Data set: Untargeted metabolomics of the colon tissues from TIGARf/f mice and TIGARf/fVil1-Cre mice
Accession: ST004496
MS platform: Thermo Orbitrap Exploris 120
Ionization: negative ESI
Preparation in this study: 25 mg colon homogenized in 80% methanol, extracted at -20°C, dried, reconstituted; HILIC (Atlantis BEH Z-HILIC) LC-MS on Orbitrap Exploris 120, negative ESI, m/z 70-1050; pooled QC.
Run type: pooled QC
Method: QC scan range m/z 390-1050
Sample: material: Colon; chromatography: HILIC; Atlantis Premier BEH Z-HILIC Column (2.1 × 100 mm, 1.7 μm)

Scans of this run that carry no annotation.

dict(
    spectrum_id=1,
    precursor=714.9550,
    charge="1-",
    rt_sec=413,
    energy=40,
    mzs=[59.0138, 141.0166, 201.0491, 201.0716, 202.0788, 203.0873],
    intensities=[7, 6, 5, 63, 96, 100]
)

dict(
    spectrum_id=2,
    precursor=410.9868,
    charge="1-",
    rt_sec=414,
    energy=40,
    mzs=[59.0139, 141.0174, 201.0717, 202.0788, 203.0875, 219.0821, 246.9817, 328.9858],
    intensities=[29, 25, 58, 94, 100, 5, 28, 5]
)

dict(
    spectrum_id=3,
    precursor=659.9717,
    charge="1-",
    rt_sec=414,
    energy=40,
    mzs=[61.9885, 201.0712, 202.0788, 203.0871, 249.9564, 331.9599],
    intensities=[15, 52, 89, 100, 5, 12]
)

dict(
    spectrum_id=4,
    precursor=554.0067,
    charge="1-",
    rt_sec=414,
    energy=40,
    mzs=[61.9884, 143.9919, 201.0713, 202.0788, 203.0873],
    intensities=[16, 10, 59, 100, 100]
)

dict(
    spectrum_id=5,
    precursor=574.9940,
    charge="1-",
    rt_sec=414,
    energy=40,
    mzs=[59.0138, 141.0170, 201.0711, 202.0788, 203.0870, 246.9815, 328.9852],
    intensities=[19, 20, 56, 97, 100, 27, 25]
)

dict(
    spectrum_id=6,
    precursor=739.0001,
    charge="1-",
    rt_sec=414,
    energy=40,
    mzs=[59.0140, 141.0174, 201.0715, 202.0788, 203.0871, 246.9820, 328.9856, 410.9884],
    intensities=[9, 13, 49, 97, 100, 21, 11, 12]
)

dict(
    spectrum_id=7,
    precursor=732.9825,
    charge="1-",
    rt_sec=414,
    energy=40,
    mzs=[201.0717, 201.0927, 202.0788, 203.0872],
    intensities=[48, 4, 86, 100]
)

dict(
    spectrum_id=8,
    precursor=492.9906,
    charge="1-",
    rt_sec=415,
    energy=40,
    mzs=[59.0139, 141.0175, 201.0715, 202.0788, 203.0872, 246.9807, 328.9850],
    intensities=[17, 14, 51, 89, 100, 14, 12]
)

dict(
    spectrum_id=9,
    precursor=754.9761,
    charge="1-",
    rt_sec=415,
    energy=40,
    mzs=[61.9883, 141.0177, 201.0714, 202.0788, 203.0874, 246.9828, 328.9869, 410.9882],
    intensities=[4, 7, 52, 99, 100, 10, 5, 7]
)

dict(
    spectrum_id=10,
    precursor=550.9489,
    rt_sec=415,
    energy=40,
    mzs=[59.0139, 141.0173, 201.0714, 202.0788, 203.0868, 219.0810],
    intensities=[19, 18, 47, 89, 100, 4]
)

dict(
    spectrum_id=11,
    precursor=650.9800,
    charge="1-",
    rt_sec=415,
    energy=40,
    mzs=[132.9819, 201.0713, 202.0788, 203.0870],
    intensities=[5, 50, 96, 100]
)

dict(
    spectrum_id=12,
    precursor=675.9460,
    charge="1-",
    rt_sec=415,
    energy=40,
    mzs=[61.9886, 201.0716, 202.0788, 203.0873],
    intensities=[9, 52, 91, 100]
)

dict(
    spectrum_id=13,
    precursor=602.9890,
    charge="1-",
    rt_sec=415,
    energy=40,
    mzs=[59.0141, 201.0721, 202.0788, 203.0869],
    intensities=[5, 38, 100, 97]
)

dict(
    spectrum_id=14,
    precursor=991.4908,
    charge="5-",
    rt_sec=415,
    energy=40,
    mzs=[61.9883, 201.0714, 202.0788, 203.0873],
    intensities=[6, 50, 88, 100]
)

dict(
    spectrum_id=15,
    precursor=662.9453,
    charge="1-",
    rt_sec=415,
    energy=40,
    mzs=[61.9883, 146.9666, 201.0714, 202.0788, 202.9768, 203.0872],
    intensities=[5, 5, 57, 100, 4, 96]
)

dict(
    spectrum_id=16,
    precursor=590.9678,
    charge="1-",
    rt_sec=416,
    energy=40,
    mzs=[59.0140, 141.0170, 201.0716, 202.0788, 203.0874, 219.0830, 246.9819, 328.9853],
    intensities=[8, 12, 54, 100, 93, 4, 9, 6]
)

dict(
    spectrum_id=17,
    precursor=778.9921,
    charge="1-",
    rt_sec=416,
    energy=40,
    mzs=[59.0138, 201.0715, 202.0788, 203.0870],
    intensities=[5, 49, 86, 100]
)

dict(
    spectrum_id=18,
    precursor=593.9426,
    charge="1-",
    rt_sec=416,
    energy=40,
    mzs=[61.9886, 143.9915, 201.0716, 202.0788, 203.0874, 331.9580],
    intensities=[10, 4, 55, 88, 100, 4]
)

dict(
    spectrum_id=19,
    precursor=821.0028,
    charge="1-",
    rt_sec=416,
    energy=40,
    mzs=[61.9886, 141.0175, 201.0717, 202.0788, 203.0874, 219.0824, 246.9820, 410.9861],
    intensities=[5, 5, 51, 96, 100, 4, 8, 8]
)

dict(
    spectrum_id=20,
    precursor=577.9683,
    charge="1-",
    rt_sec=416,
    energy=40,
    mzs=[61.9884, 143.9917, 201.0713, 202.0788, 203.0871, 219.0819, 249.9565, 331.9598],
    intensities=[16, 4, 55, 96, 100, 4, 4, 10]
)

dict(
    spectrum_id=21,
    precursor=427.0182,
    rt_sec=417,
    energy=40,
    mzs=[59.0140, 141.0173, 201.0715, 202.0788, 203.0871],
    intensities=[17, 16, 49, 89, 100]
)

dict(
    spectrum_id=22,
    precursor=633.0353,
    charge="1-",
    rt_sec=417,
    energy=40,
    mzs=[61.9886, 143.9912, 201.0714, 202.0788, 203.0873],
    intensities=[13, 7, 58, 95, 100]
)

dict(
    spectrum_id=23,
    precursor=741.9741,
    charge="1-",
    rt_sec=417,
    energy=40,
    mzs=[61.9886, 201.0715, 202.0788, 203.0877, 219.0824],
    intensities=[12, 51, 85, 100, 4]
)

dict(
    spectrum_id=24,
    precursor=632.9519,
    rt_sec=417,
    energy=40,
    mzs=[59.0139, 116.9720, 141.0171, 201.0715, 202.0788, 203.0871, 222.9368],
    intensities=[15, 4, 16, 58, 93, 100, 6]
)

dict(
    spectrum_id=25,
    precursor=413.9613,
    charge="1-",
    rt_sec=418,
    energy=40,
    mzs=[61.9884, 201.0717, 202.0788, 203.0874, 249.9558],
    intensities=[13, 50, 89, 100, 6]
)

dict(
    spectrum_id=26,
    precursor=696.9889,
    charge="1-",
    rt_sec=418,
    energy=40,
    mzs=[59.0140, 141.0168, 201.0712, 202.0788, 203.0870, 204.9708, 246.9807],
    intensities=[6, 6, 55, 100, 100, 5, 9]
)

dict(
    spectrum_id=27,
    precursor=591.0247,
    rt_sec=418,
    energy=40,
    mzs=[59.0140, 141.0172, 201.0717, 202.0788, 202.1031, 203.0873, 246.9823, 328.9841],
    intensities=[11, 13, 48, 97, 5, 100, 8, 6]
)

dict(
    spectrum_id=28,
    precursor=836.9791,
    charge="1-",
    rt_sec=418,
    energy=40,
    mzs=[61.9884, 201.0715, 202.0788, 203.0873, 246.9811],
    intensities=[4, 56, 100, 98, 4]
)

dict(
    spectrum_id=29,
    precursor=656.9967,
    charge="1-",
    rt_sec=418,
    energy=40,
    mzs=[59.0139, 141.0172, 201.0714, 202.0788, 203.0871, 246.9816, 328.9839, 410.9881],
    intensities=[15, 18, 53, 93, 100, 28, 20, 9]
)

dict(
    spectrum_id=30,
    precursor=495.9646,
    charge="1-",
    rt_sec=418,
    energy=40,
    mzs=[61.9885, 201.0716, 202.0788, 203.0875, 331.9591],
    intensities=[14, 53, 85, 100, 6]
)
